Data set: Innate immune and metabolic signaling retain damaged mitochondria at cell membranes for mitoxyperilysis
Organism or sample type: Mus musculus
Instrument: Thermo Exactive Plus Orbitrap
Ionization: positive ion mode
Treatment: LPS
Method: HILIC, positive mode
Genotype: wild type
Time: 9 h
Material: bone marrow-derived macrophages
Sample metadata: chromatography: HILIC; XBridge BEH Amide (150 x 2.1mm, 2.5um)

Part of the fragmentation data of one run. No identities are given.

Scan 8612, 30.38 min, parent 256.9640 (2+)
56.965 (5), 69.070 (3), 98.975 (100), 116.986 (83), 119.086 (3), 134.996 (46), 143.086 (3), 145.101 (3), 153.007 (5), 157.101 (4), 161.096 (3), 169.101 (4), 172.943 (3), 183.117 (4), 190.954 (5), 197.133 (4), 214.954 (5), 232.964 (14), 239.179 (9), 250.975 (6), 256.964 (11), 274.975 (38)

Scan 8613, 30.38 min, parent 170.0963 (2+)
59.061 (1), 68.050 (1), 70.065 (2), 92.049 (8), 93.057 (7), 111.092 (15), 170.096 (100)

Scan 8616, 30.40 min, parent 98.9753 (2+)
56.965 (100), 98.975 (81), 116.986 (30)

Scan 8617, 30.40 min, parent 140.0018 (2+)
56.965 (9), 98.975 (100), 116.986 (54), 134.996 (16), 153.007 (1)

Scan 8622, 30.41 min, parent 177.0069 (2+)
56.965 (5), 59.049 (6), 87.055 (4), 93.070 (1), 95.086 (1), 98.975 (100), 99.979 (6), 107.086 (3), 116.986 (82), 117.989 (5), 119.086 (1), 121.101 (4), 131.086 (4), 134.997 (41), 135.117 (2), 136.000 (3), 149.023 (3), 149.096 (1), 153.007 (4), 153.981 (1), 159.080 (5), 159.117 (5)

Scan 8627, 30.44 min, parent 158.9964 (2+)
56.965 (10), 72.044 (5), 98.975 (100), 99.979 (7), 114.055 (2), 116.986 (81), 117.070 (1), 117.989 (7), 131.085 (3), 131.118 (1), 134.996 (40), 136.000 (3), 153.007 (4), 153.967 (2)

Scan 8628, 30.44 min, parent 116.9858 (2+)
56.965 (42), 59.061 (2), 72.044 (3), 98.975 (100), 116.986 (81), 134.996 (41)

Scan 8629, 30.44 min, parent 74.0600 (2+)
56.050 (14), 57.034 (26), 74.060 (100)

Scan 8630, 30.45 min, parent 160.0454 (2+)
98.975 (7), 99.979 (6), 100.971 (6), 100.980 (3), 101.008 (8), 116.986 (6), 117.989 (6), 118.035 (7), 118.967 (37), 118.982 (6), 118.990 (3), 119.019 (29), 124.024 (5), 133.991 (3), 134.996 (4), 136.046 (7), 136.954 (3), 137.030 (9), 142.035 (69), 154.965 (15), 160.045 (100), 178.056 (27)

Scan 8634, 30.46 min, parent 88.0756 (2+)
53.002 (1), 56.050 (1), 56.965 (2), 60.045 (3), 67.510 (1), 70.065 (29), 71.049 (2), 71.068 (1), 72.998 (4), 76.515 (2), 85.520 (1), 88.076 (100)

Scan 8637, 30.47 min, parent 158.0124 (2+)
56.965 (4), 97.991 (1), 98.975 (100), 116.972 (7), 116.986 (45), 134.959 (2), 134.997 (10), 152.969 (2)

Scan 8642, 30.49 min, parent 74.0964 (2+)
56.050 (6), 57.034 (11), 59.037 (1), 74.096 (100)

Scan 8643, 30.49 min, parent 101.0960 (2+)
53.003 (6), 53.039 (1), 55.055 (30), 56.050 (3), 56.965 (3), 57.070 (100), 58.961 (4), 59.049 (6), 59.061 (14), 60.045 (3), 72.081 (1), 83.049 (2), 84.045 (1), 118.982 (2), 118.990 (1), 119.019 (29)

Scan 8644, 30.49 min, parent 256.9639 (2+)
56.965 (5), 83.085 (2), 95.085 (3), 98.975 (100), 116.986 (78), 134.996 (40), 153.007 (4), 157.101 (3), 161.096 (3), 169.101 (3), 172.943 (3), 173.096 (3), 183.117 (5), 190.954 (5), 197.132 (4), 201.128 (3), 214.954 (5), 232.964 (13), 239.179 (9), 250.975 (5), 256.964 (11), 274.975 (34)

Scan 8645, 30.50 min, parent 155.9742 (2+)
58.065 (6), 67.054 (1), 68.058 (2), 70.958 (26), 72.937 (7), 88.968 (11), 90.948 (6), 110.071 (1), 110.105 (1), 111.984 (34), 113.107 (1), 113.964 (2), 114.948 (1), 129.995 (8), 132.958 (72), 149.972 (1), 150.969 (100), 155.974 (8), 168.980 (3), 173.985 (7)

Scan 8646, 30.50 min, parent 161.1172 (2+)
82.998 (1), 87.044 (10), 98.975 (2), 100.971 (1), 101.008 (18), 105.070 (3), 119.019 (100), 119.086 (2), 120.019 (2), 133.065 (7), 133.101 (2), 137.030 (32), 143.035 (6), 179.040 (7), 179.057 (3)

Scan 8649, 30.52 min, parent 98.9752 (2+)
56.965 (100), 98.975 (79), 116.986 (31)

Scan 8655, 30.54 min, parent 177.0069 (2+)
56.965 (5), 59.049 (7), 59.061 (1), 87.055 (6), 93.070 (1), 95.086 (2), 98.975 (100), 99.979 (7), 107.086 (3), 116.986 (90), 117.989 (7), 121.101 (3), 131.086 (4), 134.997 (39), 135.117 (1), 136.000 (2), 149.024 (3), 149.096 (1), 153.007 (5), 153.967 (1), 159.081 (5), 159.117 (6)

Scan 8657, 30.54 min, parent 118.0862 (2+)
56.965 (2), 58.065 (6), 59.073 (7), 72.044 (2), 72.081 (2), 99.979 (3), 100.112 (2), 118.086 (100), 136.000 (1)

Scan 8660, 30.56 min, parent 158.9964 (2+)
56.965 (10), 72.044 (4), 98.975 (100), 99.979 (7), 114.055 (2), 116.986 (76), 117.989 (6), 131.086 (3), 131.118 (1), 134.996 (36), 136.000 (3), 153.007 (4), 153.967 (2)

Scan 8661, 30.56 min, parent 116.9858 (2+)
56.965 (42), 59.061 (2), 72.044 (3), 98.975 (100), 116.986 (80), 134.996 (36)

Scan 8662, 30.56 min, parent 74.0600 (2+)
56.050 (15), 57.034 (27), 74.060 (100)

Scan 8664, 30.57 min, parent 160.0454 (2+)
59.930 (3), 98.975 (7), 99.979 (5), 100.971 (5), 100.980 (3), 101.008 (9), 116.986 (6), 117.989 (4), 118.035 (9), 118.967 (35), 118.982 (5), 118.990 (3), 119.019 (33), 124.024 (8), 133.991 (3), 136.046 (7), 136.954 (3), 137.030 (8), 142.035 (69), 154.965 (13), 160.045 (100), 178.056 (24)

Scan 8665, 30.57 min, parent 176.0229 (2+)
56.965 (3), 97.991 (1), 98.975 (100), 116.002 (1), 116.972 (12), 116.986 (79), 131.995 (3), 133.975 (12), 134.959 (2), 134.996 (43), 151.985 (7), 152.969 (7), 153.007 (5), 157.975 (2), 158.012 (6), 176.023 (9)

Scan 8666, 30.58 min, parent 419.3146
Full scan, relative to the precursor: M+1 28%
57.070 (58), 71.086 (100), 85.101 (53), 149.023 (91)

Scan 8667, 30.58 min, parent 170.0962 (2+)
68.049 (1), 70.065 (2), 92.049 (8), 93.057 (7), 110.068 (1), 111.092 (13), 170.096 (100)

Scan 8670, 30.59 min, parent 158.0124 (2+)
56.965 (5), 97.991 (2), 98.975 (100), 116.002 (1), 116.972 (7), 116.986 (47), 134.959 (2), 134.996 (11), 152.969 (2)

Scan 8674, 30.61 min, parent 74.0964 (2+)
56.050 (6), 57.034 (9), 74.096 (100)

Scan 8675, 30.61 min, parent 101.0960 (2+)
53.003 (6), 53.039 (1), 55.055 (31), 56.050 (3), 56.965 (3), 57.070 (100), 58.961 (5), 59.049 (6), 59.061 (15), 60.045 (4), 72.081 (1), 83.049 (2), 84.044 (1), 118.982 (2), 118.990 (1), 119.019 (26)

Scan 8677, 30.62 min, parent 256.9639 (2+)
56.965 (4), 95.086 (3), 98.975 (100), 116.986 (82), 134.996 (43), 145.101 (2), 153.007 (4), 155.086 (3), 157.101 (3), 159.117 (2), 161.096 (3), 169.101 (4), 172.944 (4), 183.117 (5), 190.954 (4), 197.133 (4), 214.954 (4), 232.964 (14), 239.179 (9), 250.975 (5), 256.964 (11), 274.975 (37)

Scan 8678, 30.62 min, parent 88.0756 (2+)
53.039 (1), 56.050 (1), 56.965 (2), 60.045 (3), 67.510 (1), 70.065 (32), 71.049 (2), 71.068 (1), 72.998 (3), 76.515 (2), 85.520 (1), 88.076 (100)

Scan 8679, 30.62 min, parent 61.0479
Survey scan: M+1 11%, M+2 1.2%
61.042 (18), 61.048 (100)

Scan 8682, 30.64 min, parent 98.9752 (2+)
56.965 (100), 98.975 (82), 116.986 (32)

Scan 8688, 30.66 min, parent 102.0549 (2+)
55.055 (2), 56.050 (100), 57.070 (14), 58.065 (3), 58.074 (15), 59.961 (4), 60.045 (16), 60.081 (16), 74.060 (8), 74.096 (2), 84.044 (33), 84.081 (4), 85.028 (3), 102.055 (26), 119.982 (1)

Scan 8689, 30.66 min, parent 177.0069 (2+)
56.965 (5), 59.049 (6), 87.055 (5), 95.085 (1), 98.975 (100), 99.979 (5), 107.086 (1), 116.986 (81), 117.989 (4), 119.086 (1), 121.101 (3), 131.086 (4), 134.996 (43), 135.117 (1), 136.000 (2), 149.024 (3), 149.096 (1), 153.007 (5), 153.967 (2), 159.081 (5), 159.117 (3), 194.947 (1)

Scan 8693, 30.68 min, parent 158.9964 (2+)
56.965 (11), 72.044 (5), 98.975 (100), 99.979 (8), 114.055 (2), 116.986 (79), 117.989 (6), 131.086 (2), 131.118 (1), 134.996 (40), 136.000 (3), 153.007 (4), 153.967 (2)

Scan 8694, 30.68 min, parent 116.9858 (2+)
56.965 (41), 59.061 (2), 72.044 (4), 98.975 (100), 116.986 (84), 134.996 (42)

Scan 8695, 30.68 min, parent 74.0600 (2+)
56.050 (16), 57.034 (26), 59.037 (1), 74.060 (100)

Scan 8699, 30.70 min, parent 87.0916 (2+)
53.039 (1), 59.049 (7), 59.061 (4), 60.045 (1), 69.034 (3), 70.065 (67), 87.092 (100)

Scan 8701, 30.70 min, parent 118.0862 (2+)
56.965 (1), 58.065 (7), 59.073 (7), 72.044 (2), 72.081 (2), 99.979 (3), 100.112 (2), 118.086 (100), 136.000 (1)

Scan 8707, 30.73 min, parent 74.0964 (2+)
56.050 (6), 57.034 (9), 74.096 (100)

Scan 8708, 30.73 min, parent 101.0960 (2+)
53.003 (5), 53.039 (2), 55.055 (28), 56.050 (3), 56.965 (3), 57.070 (100), 58.961 (5), 59.049 (7), 59.061 (16), 60.045 (3), 72.081 (1), 83.049 (2), 118.982 (1), 119.019 (25)

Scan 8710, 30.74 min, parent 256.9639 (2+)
56.965 (4), 95.086 (3), 98.975 (100), 116.986 (79), 134.996 (43), 145.101 (3), 153.007 (5), 157.101 (3), 161.096 (4), 169.101 (4), 172.944 (3), 183.117 (6), 187.112 (3), 190.954 (5), 197.132 (3), 201.127 (3), 214.954 (4), 232.964 (12), 239.179 (8), 250.975 (6), 256.964 (10), 274.975 (36)

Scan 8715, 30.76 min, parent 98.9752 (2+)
56.965 (100), 98.975 (79), 116.986 (31)

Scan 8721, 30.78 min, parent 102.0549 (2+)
55.055 (2), 56.050 (100), 57.070 (13), 58.065 (3), 58.074 (16), 59.961 (2), 60.045 (18), 60.081 (14), 74.060 (7), 74.096 (3), 84.044 (29), 84.081 (3), 85.028 (2), 85.065 (2), 102.055 (22)

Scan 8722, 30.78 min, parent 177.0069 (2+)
56.965 (4), 59.049 (7), 87.055 (7), 93.070 (1), 95.085 (1), 98.975 (100), 99.979 (6), 107.086 (3), 116.986 (80), 117.989 (4), 121.101 (5), 131.086 (5), 134.996 (46), 135.117 (1), 135.957 (1), 136.000 (3), 149.024 (4), 149.096 (1), 153.007 (5), 153.967 (3), 159.080 (6), 159.117 (4)

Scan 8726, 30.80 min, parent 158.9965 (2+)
54.986 (1), 56.965 (11), 72.044 (5), 98.975 (100), 99.979 (8), 114.055 (2), 116.986 (81), 117.070 (1), 117.989 (5), 131.086 (3), 134.996 (39), 136.000 (3), 153.007 (4), 153.967 (2)

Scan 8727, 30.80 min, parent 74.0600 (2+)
56.050 (13), 57.034 (24), 74.060 (100)

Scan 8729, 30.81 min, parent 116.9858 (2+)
56.965 (39), 59.061 (1), 72.044 (3), 98.975 (100), 116.986 (79), 134.996 (41)

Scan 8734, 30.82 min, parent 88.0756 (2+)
56.050 (1), 56.965 (2), 60.045 (4), 67.510 (1), 70.065 (32), 71.049 (2), 71.068 (1), 72.998 (4), 76.515 (2), 88.076 (100)

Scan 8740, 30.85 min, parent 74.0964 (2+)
56.050 (7), 57.034 (9), 74.096 (100)

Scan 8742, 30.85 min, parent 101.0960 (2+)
53.003 (7), 53.039 (2), 55.055 (31), 56.050 (3), 56.965 (3), 57.070 (100), 58.961 (5), 59.049 (6), 59.061 (14), 60.045 (4), 72.081 (1), 83.049 (2), 84.044 (2), 118.982 (2), 118.990 (1), 119.019 (23)

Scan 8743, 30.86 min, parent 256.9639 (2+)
56.965 (5), 81.070 (3), 95.086 (3), 98.975 (100), 116.986 (81), 134.996 (43), 153.007 (4), 157.101 (4), 159.117 (4), 161.096 (4), 169.101 (4), 172.944 (3), 183.117 (6), 187.112 (3), 190.954 (5), 197.133 (3), 214.954 (5), 232.964 (12), 239.179 (9), 250.975 (6), 256.964 (11), 274.975 (39)

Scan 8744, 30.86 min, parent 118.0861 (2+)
56.050 (1), 56.965 (1), 58.065 (7), 59.073 (6), 72.044 (1), 72.081 (2), 99.979 (3), 100.112 (2), 118.086 (100), 136.000 (1)

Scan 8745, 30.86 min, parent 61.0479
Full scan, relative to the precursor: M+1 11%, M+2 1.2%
61.042 (17), 61.048 (100)

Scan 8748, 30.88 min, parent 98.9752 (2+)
56.965 (100), 98.975 (80), 116.986 (31)

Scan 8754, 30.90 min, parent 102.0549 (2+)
55.055 (3), 56.050 (100), 57.034 (1), 57.070 (11), 58.065 (2), 58.073 (15), 59.961 (2), 60.045 (19), 60.081 (16), 74.060 (8), 74.097 (3), 84.044 (29), 84.081 (4), 85.028 (3), 85.065 (1), 102.055 (25), 119.982 (1)

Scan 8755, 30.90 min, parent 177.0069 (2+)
56.965 (6), 59.049 (6), 87.055 (6), 90.017 (1), 93.070 (1), 95.086 (3), 98.975 (100), 99.979 (6), 107.086 (3), 116.986 (88), 117.989 (6), 121.101 (4), 131.086 (4), 134.997 (38), 136.000 (3), 149.024 (3), 152.983 (2), 153.007 (6), 153.967 (2), 153.981 (1), 159.081 (7), 159.117 (5)

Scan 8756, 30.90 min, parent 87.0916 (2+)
53.039 (2), 59.049 (7), 59.061 (4), 69.034 (2), 70.065 (67), 87.092 (100)

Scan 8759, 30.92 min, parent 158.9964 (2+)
56.965 (10), 72.044 (5), 98.975 (100), 99.979 (8), 114.055 (3), 116.986 (80), 117.070 (1), 117.989 (6), 131.086 (3), 134.996 (38), 136.000 (3), 153.007 (3), 153.967 (2)
